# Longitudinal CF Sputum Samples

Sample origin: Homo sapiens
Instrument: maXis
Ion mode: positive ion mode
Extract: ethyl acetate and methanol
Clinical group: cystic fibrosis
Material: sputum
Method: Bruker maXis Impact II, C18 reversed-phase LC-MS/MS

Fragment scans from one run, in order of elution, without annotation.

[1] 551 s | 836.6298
184.073(100.00%)
361.269(11.10%)
836.622(10.99%)
653.548(10.28%)
185.076(9.58%)
776.588(9.06%)
834.592(8.31%)
363.280(5.37%)
577.526(4.96%)
655.565(4.35%)
695.635(4.30%)

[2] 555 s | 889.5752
627.534(100.00%)
629.543(48.05%)
341.306(45.36%)
184.074(41.48%)
628.527(28.69%)
548.541(22.64%)
549.548(18.90%)
264.276(13.54%)
531.527(11.32%)
267.274(11.25%)
631.538(11.10%)
342.305(10.17%)
630.559(9.56%)
632.578(8.72%)
185.072(8.18%)
283.034(8.18%)
711.598(8.18%)
125.000(7.27%)
872.655(7.19%)
361.273(6.73%)
187.145(6.51%)
123.116(6.43%)
93.079(6.20%)
774.638(6.20%)
287.248(5.97%)
269.227(5.89%)
408.201(5.74%)
270.233(5.66%)
320.026(5.58%)
262.131(5.51%)
478.334(5.51%)
816.104(5.51%)
162.101(5.43%)
175.144(5.43%)
282.274(5.43%)
548.628(5.28%)

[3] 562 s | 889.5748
627.532(100.00%)
629.551(46.36%)
184.075(45.41%)
341.300(26.10%)
548.546(20.90%)
264.267(19.62%)
630.551(16.14%)
628.535(16.02%)
107.086(9.58%)
549.543(9.26%)
831.575(9.00%)
342.312(8.68%)
886.615(8.17%)
530.525(7.65%)
288.240(7.07%)
301.021(6.62%)
756.564(6.43%)
201.118(6.30%)
742.570(6.30%)
165.163(5.98%)
266.278(5.85%)
683.487(5.85%)
263.142(5.47%)
851.632(5.47%)
185.074(5.27%)
397.223(5.21%)
312.231(5.15%)
548.447(5.08%)
110.074(5.02%)
181.063(5.02%)
422.276(4.82%)
203.181(4.76%)
227.176(4.57%)
327.142(4.57%)
145.102(4.44%)
434.018(4.44%)

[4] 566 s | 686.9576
184.073(100.00%)
133.087(20.74%)
684.477(14.01%)
185.074(10.35%)
339.289(9.70%)
377.218(9.22%)
675.447(8.58%)
684.971(7.65%)
683.984(7.16%)
657.369(6.47%)
482.281(5.78%)
240.152(5.73%)
424.306(5.73%)
437.199(5.10%)
144.074(5.00%)
183.064(4.90%)
254.289(4.75%)
270.141(4.71%)
141.164(4.66%)
685.333(4.36%)
549.337(4.32%)
226.191(4.26%)
166.086(4.21%)
353.222(4.17%)
409.198(4.17%)
223.158(4.12%)
566.211(4.12%)
325.202(4.07%)
131.070(4.02%)
333.134(4.02%)
683.392(4.02%)

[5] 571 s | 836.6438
184.073(100.00%)
361.274(11.40%)
185.079(11.09%)
653.545(8.03%)
777.559(5.80%)
363.291(5.33%)
776.592(4.94%)
652.594(4.12%)

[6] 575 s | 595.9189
133.085(100.00%)
104.108(80.66%)
177.110(78.57%)
593.449(55.24%)
184.069(52.62%)
592.450(49.73%)
89.060(48.98%)
221.139(44.25%)
125.000(38.49%)
210.115(31.94%)
280.234(30.63%)
393.213(30.10%)
276.160(29.33%)
265.158(29.06%)
242.114(28.28%)
283.171(27.48%)
243.129(26.97%)
325.157(24.87%)
115.058(24.62%)
333.196(23.56%)
141.159(23.31%)
296.230(22.78%)
105.097(22.26%)
199.095(22.26%)
342.344(21.73%)
310.317(20.95%)
445.286(20.42%)
208.098(20.16%)
377.218(20.16%)
297.321(19.64%)
419.226(19.11%)
445.371(18.86%)
459.288(18.59%)
303.201(17.55%)
594.377(17.55%)
155.106(17.28%)

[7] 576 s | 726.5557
542.490(100.00%)
666.480(77.73%)
339.288(47.95%)
337.272(44.51%)
543.491(37.96%)
667.483(33.35%)
146.982(21.77%)
726.557(16.85%)
363.287(12.44%)
184.074(11.93%)
392.290(11.74%)
587.537(9.64%)
544.497(8.71%)
338.278(7.74%)
589.547(7.46%)
185.077(5.58%)
668.484(5.10%)
307.300(5.09%)
390.275(4.93%)
86.096(4.67%)
340.293(4.23%)

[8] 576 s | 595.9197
104.106(100.00%)
592.463(85.73%)
89.061(73.68%)
165.052(43.03%)
178.114(32.51%)
248.159(30.96%)
253.285(28.18%)
125.000(27.24%)
137.132(26.62%)
243.101(26.62%)
307.165(26.62%)
255.123(26.32%)
281.290(25.38%)
263.124(24.15%)
501.333(24.15%)
281.110(23.53%)
310.311(23.53%)
179.120(23.21%)
479.252(22.28%)
593.359(22.28%)
521.026(21.98%)
556.887(21.98%)
333.172(21.36%)
117.089(21.05%)
463.242(20.74%)
175.012(20.43%)
385.369(20.43%)
221.134(20.12%)
137.095(19.81%)
265.160(19.81%)
269.117(19.81%)
343.341(19.81%)
349.157(19.20%)
593.320(18.88%)
353.268(17.95%)
464.330(17.64%)

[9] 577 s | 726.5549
666.481(100.00%)
542.489(84.72%)
339.288(64.50%)
337.272(63.43%)
543.493(41.67%)
667.485(41.53%)
726.557(24.48%)
392.294(15.86%)
184.072(15.03%)
146.982(13.44%)
363.292(12.89%)
587.537(10.02%)
668.493(9.80%)
390.275(8.87%)
338.276(7.76%)
544.495(6.87%)
589.552(6.84%)
307.300(6.67%)
185.075(5.15%)
86.097(4.79%)
340.291(4.76%)
123.116(4.67%)
364.259(4.12%)
520.510(4.12%)

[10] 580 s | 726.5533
542.489(100.00%)
666.481(87.94%)
337.272(57.67%)
339.288(57.47%)
543.492(36.30%)
667.484(34.67%)
184.073(24.95%)
146.980(17.05%)
726.556(16.36%)
392.290(12.41%)
338.281(9.91%)
587.541(8.82%)
363.288(7.84%)
668.485(7.12%)
544.497(6.75%)
307.297(6.23%)
390.276(6.23%)
95.085(4.23%)
589.551(4.21%)
185.075(4.17%)
588.542(4.10%)

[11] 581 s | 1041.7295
1041.729(100.00%)
725.551(21.33%)
556.521(9.30%)
1037.781(7.64%)
1038.785(7.35%)
133.140(5.06%)
784.624(4.68%)
135.102(4.63%)
742.598(4.63%)
726.547(4.58%)
769.594(4.43%)
752.536(4.33%)
796.614(4.33%)
160.104(4.28%)
605.553(3.99%)
113.057(3.94%)
326.263(3.94%)
133.084(3.89%)
703.565(3.85%)
837.768(3.75%)
177.110(3.65%)
523.247(3.56%)
772.556(3.56%)
184.070(3.51%)
309.214(3.41%)
310.195(3.36%)
740.585(3.36%)
794.603(3.36%)
471.224(3.31%)
668.498(3.26%)
828.829(3.26%)
1037.688(3.21%)
728.511(3.07%)
222.141(3.02%)
537.508(2.92%)
825.656(2.92%)

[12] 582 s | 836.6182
184.073(100.00%)
361.276(12.41%)
652.604(12.32%)
776.597(8.12%)
695.632(8.10%)
655.552(7.25%)
389.299(6.23%)
146.984(6.11%)
778.596(5.62%)
777.580(5.51%)
363.296(5.38%)
654.556(5.33%)
653.552(5.26%)
185.076(4.63%)
654.597(4.03%)

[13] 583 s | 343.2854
184.072(100.00%)
264.269(69.09%)
125.000(26.61%)
265.271(16.22%)
95.085(7.15%)
102.089(6.86%)
122.110(6.71%)
222.231(6.63%)
107.100(6.20%)
247.029(5.97%)
227.069(5.83%)
240.237(5.68%)
96.089(5.53%)
242.235(5.16%)
166.062(5.09%)
324.264(4.94%)
283.266(4.79%)
123.083(4.50%)
293.102(4.43%)
323.182(4.20%)

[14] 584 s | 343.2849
184.074(100.00%)
264.266(66.21%)
125.001(29.57%)
266.271(17.02%)
86.097(15.92%)
265.276(11.54%)
185.075(11.12%)
211.095(10.19%)
324.272(8.68%)
308.308(8.59%)
145.049(8.51%)
82.063(8.42%)
117.069(7.50%)
95.110(7.42%)
96.095(6.91%)
264.321(6.91%)
323.256(6.65%)
143.012(6.40%)
257.268(6.40%)
249.103(5.90%)
251.084(5.90%)
325.281(5.73%)
203.178(5.56%)
341.164(5.56%)
182.187(5.22%)
124.082(4.97%)
256.259(4.97%)
193.135(4.80%)

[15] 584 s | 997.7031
997.701(100.00%)
725.560(16.58%)
993.729(7.79%)
184.073(5.74%)
177.112(5.33%)
221.130(5.15%)
794.591(5.10%)
742.582(5.05%)
726.554(4.69%)
252.022(4.55%)
111.117(4.51%)
492.470(4.14%)
726.094(4.14%)
994.764(4.14%)
388.383(4.10%)
135.100(4.05%)
815.066(4.05%)
204.088(4.01%)
796.560(3.96%)
978.680(3.96%)
179.131(3.78%)
175.096(3.64%)
249.162(3.51%)
512.140(3.51%)
752.514(3.51%)
788.602(3.46%)
153.162(3.41%)
342.351(3.41%)
133.085(3.32%)
666.472(3.32%)
544.363(3.14%)
782.529(3.14%)
446.336(3.10%)
836.640(3.10%)
845.565(2.87%)
341.329(2.73%)

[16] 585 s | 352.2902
184.072(100.00%)
264.268(83.20%)
265.273(14.51%)
125.000(8.39%)
256.262(4.37%)

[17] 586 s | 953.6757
953.671(100.00%)
725.567(14.84%)
949.741(12.61%)
950.714(11.58%)
134.090(6.67%)
726.563(5.68%)
932.700(5.29%)
133.091(4.29%)
339.300(4.26%)
178.124(4.22%)
126.145(4.10%)
177.110(3.87%)
591.366(3.56%)
195.103(3.53%)
948.710(3.38%)
277.012(3.18%)
353.211(3.11%)
742.581(3.11%)
429.390(3.03%)
513.431(2.84%)
838.575(2.84%)
155.180(2.80%)
950.952(2.80%)
727.515(2.72%)
309.184(2.68%)
625.504(2.65%)
784.581(2.65%)
790.560(2.65%)
951.488(2.49%)
597.476(2.45%)
251.089(2.42%)
933.694(2.42%)
385.367(2.38%)
184.071(2.30%)
517.304(2.30%)
535.451(2.30%)

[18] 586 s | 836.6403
184.072(100.00%)
776.589(10.66%)
361.272(10.25%)
834.608(8.59%)
653.551(7.93%)
185.074(7.64%)
363.285(7.59%)
146.983(6.90%)
362.280(6.35%)
655.565(5.43%)
652.588(5.31%)
693.603(5.29%)
833.599(5.06%)
474.371(4.97%)
389.303(4.82%)
774.566(4.68%)
337.274(4.39%)

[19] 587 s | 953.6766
953.676(100.00%)
133.086(12.24%)
725.552(11.22%)
726.553(8.36%)
184.069(8.23%)
951.713(6.67%)
250.245(6.39%)
385.370(6.26%)
180.144(5.98%)
424.234(5.91%)
725.602(5.91%)
742.563(5.71%)
361.182(5.58%)
398.251(5.58%)
485.292(5.58%)
131.075(5.51%)
481.204(5.03%)
950.726(4.96%)
782.590(4.90%)
796.573(4.90%)
482.452(4.83%)
477.363(4.76%)
548.406(4.62%)
564.491(4.42%)
785.569(4.42%)
949.721(4.42%)
533.784(4.35%)
477.244(4.28%)
212.253(4.21%)
477.394(4.08%)
542.440(3.94%)
549.327(3.94%)
942.681(3.88%)

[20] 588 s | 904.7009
184.073(100.00%)
904.702(18.16%)
185.077(8.42%)
902.696(5.46%)
341.338(4.31%)
133.086(4.07%)

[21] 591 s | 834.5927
184.072(100.00%)
492.476(59.23%)
264.267(40.84%)
236.236(23.29%)
493.477(22.40%)
474.464(15.59%)
185.077(14.79%)
816.582(12.44%)
361.270(7.85%)
265.270(5.86%)
817.589(5.37%)
832.575(4.87%)
494.484(4.13%)
282.276(4.12%)
237.237(4.09%)

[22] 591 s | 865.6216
865.628(100.00%)
184.074(86.91%)
521.495(8.51%)
603.529(8.36%)
605.549(8.06%)
520.497(7.75%)
264.263(6.95%)
861.663(6.74%)
369.374(6.34%)
101.060(5.18%)
848.432(5.18%)
293.236(5.04%)
851.693(4.93%)
185.074(4.88%)
208.001(4.88%)
186.079(4.73%)
311.326(4.48%)
388.296(4.43%)
291.169(4.18%)
454.392(3.93%)
153.097(3.73%)
146.981(3.63%)
307.975(3.63%)
367.265(3.57%)
341.339(3.52%)
721.609(3.52%)

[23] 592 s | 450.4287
368.351(100.00%)
102.092(42.97%)
311.306(39.94%)
311.295(32.86%)
369.351(18.60%)
312.294(11.90%)
448.397(10.10%)
205.085(9.44%)
141.128(8.69%)
235.087(7.93%)
151.093(7.84%)
121.063(7.46%)
123.114(7.27%)
199.095(7.27%)
394.372(7.18%)
159.991(6.99%)
370.356(6.99%)
137.022(6.42%)
447.295(6.42%)
209.042(6.33%)
224.098(6.23%)
371.353(5.95%)

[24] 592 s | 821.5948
184.072(100.00%)
821.597(18.52%)
185.076(6.52%)

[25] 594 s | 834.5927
492.476(100.00%)
184.073(95.21%)
264.268(65.48%)
236.237(46.85%)
493.479(29.69%)
816.581(20.06%)
474.467(18.69%)
265.271(13.04%)
282.279(11.40%)
237.239(7.92%)
817.583(7.23%)
254.246(6.16%)
476.474(6.11%)
494.487(5.96%)
185.078(5.77%)
475.466(5.18%)
462.466(5.09%)
654.530(4.93%)
831.700(4.82%)
252.267(4.39%)

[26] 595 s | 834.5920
184.072(100.00%)
492.476(98.24%)
264.266(58.01%)
236.236(33.84%)
493.480(32.23%)
474.466(21.20%)
816.585(17.36%)
282.277(11.88%)
265.271(9.53%)
475.469(8.73%)
494.483(8.01%)
817.578(7.74%)
185.075(7.55%)
254.248(6.64%)
832.585(5.35%)
237.237(4.82%)
831.702(4.76%)
462.467(4.70%)
654.528(4.69%)
252.266(4.66%)
361.273(4.53%)

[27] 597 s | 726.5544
666.483(100.00%)
542.489(85.84%)
337.273(57.18%)
339.287(50.63%)
667.483(40.28%)
543.491(34.84%)
184.073(26.10%)
726.560(17.74%)
146.982(14.86%)
392.292(12.77%)
363.289(12.21%)
587.535(10.71%)
544.495(9.83%)
307.299(8.69%)
668.488(7.84%)
133.085(7.10%)
177.111(6.26%)
185.075(5.83%)
390.276(5.62%)
340.291(5.53%)
589.550(5.41%)
111.116(4.53%)

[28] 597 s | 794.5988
184.072(100.00%)
606.550(12.87%)
605.546(11.93%)
185.075(9.47%)
186.078(5.74%)
794.602(5.39%)
790.622(4.36%)

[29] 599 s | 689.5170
689.517(100.00%)
184.073(37.26%)
185.074(1.90%)
551.504(1.72%)

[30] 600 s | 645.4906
645.491(100.00%)
184.071(1.15%)
643.509(1.15%)
150.060(0.91%)
264.266(0.85%)
386.130(0.81%)
161.124(0.78%)
123.041(0.77%)
595.400(0.76%)
642.549(0.76%)
118.082(0.70%)

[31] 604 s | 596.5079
104.107(100.00%)
593.470(63.72%)
133.085(61.33%)
184.071(59.18%)
177.112(43.99%)
327.202(37.45%)
594.475(35.52%)
89.061(21.62%)
579.476(19.97%)
85.102(18.62%)
341.342(14.71%)
169.199(13.59%)
105.108(12.77%)
580.486(11.04%)
97.103(10.81%)
179.116(9.99%)
580.527(9.69%)
386.369(9.16%)
98.108(8.78%)
178.109(8.64%)
297.313(8.18%)
385.374(8.03%)
98.985(7.66%)
99.114(7.58%)
592.475(7.58%)
342.340(7.51%)
198.058(7.21%)
90.063(6.83%)
206.102(6.83%)
155.008(6.60%)
185.070(6.60%)
237.233(6.46%)
112.119(6.30%)
125.126(6.30%)
219.135(6.30%)
305.209(5.78%)

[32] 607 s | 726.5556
666.483(100.00%)
542.491(97.71%)
337.275(63.62%)
339.290(62.55%)
667.486(44.46%)
543.495(40.53%)
184.073(38.21%)
146.982(27.44%)
726.561(22.16%)
668.488(16.04%)
338.277(13.78%)
392.294(12.94%)
587.539(11.71%)
340.295(10.74%)
390.275(7.86%)
307.301(7.29%)
86.095(6.11%)
363.286(5.24%)
185.073(5.13%)
589.551(4.95%)
95.085(4.90%)
364.264(4.06%)

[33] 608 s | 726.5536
666.481(100.00%)
542.489(98.10%)
337.273(63.48%)
339.289(57.96%)
543.490(45.63%)
667.486(35.67%)
184.074(33.47%)
726.555(22.05%)
146.981(16.88%)
338.277(16.59%)
392.291(14.92%)
363.284(12.16%)
587.531(10.98%)
668.490(10.51%)
544.498(9.45%)
307.298(9.38%)
589.550(6.26%)
520.502(5.44%)
109.100(5.22%)
121.103(4.95%)
390.273(4.45%)
340.293(4.17%)
86.095(4.02%)

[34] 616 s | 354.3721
184.073(100.00%)
284.294(41.82%)
354.375(41.24%)
264.266(36.30%)
125.002(27.39%)
98.984(8.39%)
265.269(6.44%)
84.091(4.88%)
102.092(4.88%)
86.101(4.67%)
98.009(4.45%)
303.316(4.36%)
177.163(4.28%)
186.077(4.15%)

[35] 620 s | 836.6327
184.072(100.00%)
494.498(15.91%)
512.498(14.28%)
833.579(13.31%)
361.274(12.67%)
86.099(10.38%)
630.517(10.31%)
652.594(9.84%)
146.980(9.27%)
776.577(9.03%)
777.542(8.29%)
695.622(7.98%)
475.374(7.51%)
362.287(7.01%)
649.510(6.91%)
653.550(6.40%)
832.579(5.86%)
654.619(5.36%)
773.512(4.79%)
649.551(4.65%)
775.530(4.58%)
780.595(4.55%)
834.581(4.51%)
627.536(4.28%)
696.620(4.21%)
149.134(4.08%)

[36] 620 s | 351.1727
184.074(100.00%)
124.999(53.81%)
264.265(41.31%)
121.102(11.62%)
98.983(10.13%)
290.140(7.44%)
349.188(7.23%)
86.083(6.87%)
145.059(6.52%)
123.079(5.95%)
349.224(5.95%)
166.065(5.88%)
305.137(5.39%)
334.180(5.32%)
104.102(5.25%)
349.165(5.25%)
110.097(4.82%)
185.080(4.61%)
221.220(4.53%)
246.192(4.46%)
295.179(4.04%)

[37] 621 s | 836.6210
184.072(100.00%)
494.496(19.47%)
836.609(18.52%)
512.503(16.58%)
146.978(11.94%)
653.547(11.41%)
207.998(9.97%)
650.524(9.40%)
651.524(8.55%)
361.275(8.16%)
833.573(7.88%)
652.593(7.46%)
777.576(6.93%)
693.611(6.89%)
779.620(6.57%)
778.595(6.36%)
832.568(6.29%)
362.274(6.26%)
696.632(6.18%)
774.510(5.73%)
776.590(5.73%)
649.510(5.62%)
777.542(5.30%)
284.295(4.98%)
185.072(4.66%)
264.267(4.28%)
747.481(4.24%)
107.084(4.17%)
147.082(4.10%)
201.164(4.03%)

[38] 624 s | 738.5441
184.074(100.00%)
683.491(17.79%)
185.076(16.06%)
361.275(14.55%)
313.273(14.07%)
125.003(12.77%)
146.981(12.66%)
577.513(11.77%)
164.008(11.46%)
363.282(9.42%)
738.544(8.84%)
682.467(8.27%)
698.477(7.90%)
680.478(7.43%)
679.480(7.32%)
537.512(7.22%)
597.487(6.96%)
179.121(6.38%)
599.530(6.17%)
293.279(6.07%)
332.310(5.97%)
599.491(5.97%)
697.461(5.65%)
203.177(5.44%)
600.499(5.13%)
735.622(5.13%)
736.553(5.13%)
360.249(5.08%)
667.470(5.08%)
137.135(5.02%)
176.993(4.97%)
735.540(4.97%)
362.267(4.87%)
712.535(4.76%)
184.196(4.71%)
107.086(4.61%)

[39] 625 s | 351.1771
184.073(100.00%)
264.268(38.31%)
86.097(29.57%)
125.000(23.30%)
104.107(9.75%)
143.016(9.36%)
149.097(7.97%)
96.084(7.74%)
181.082(7.12%)
107.047(6.58%)
205.082(6.58%)
265.169(6.50%)
123.081(5.88%)
149.130(5.88%)
306.214(5.73%)
289.108(5.26%)
81.068(5.03%)
291.146(4.88%)
193.087(4.80%)
81.057(4.49%)
292.149(4.41%)

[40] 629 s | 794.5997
184.073(100.00%)
605.550(12.04%)
737.545(9.13%)
794.596(9.08%)
185.077(8.61%)
606.551(8.56%)
735.527(6.55%)
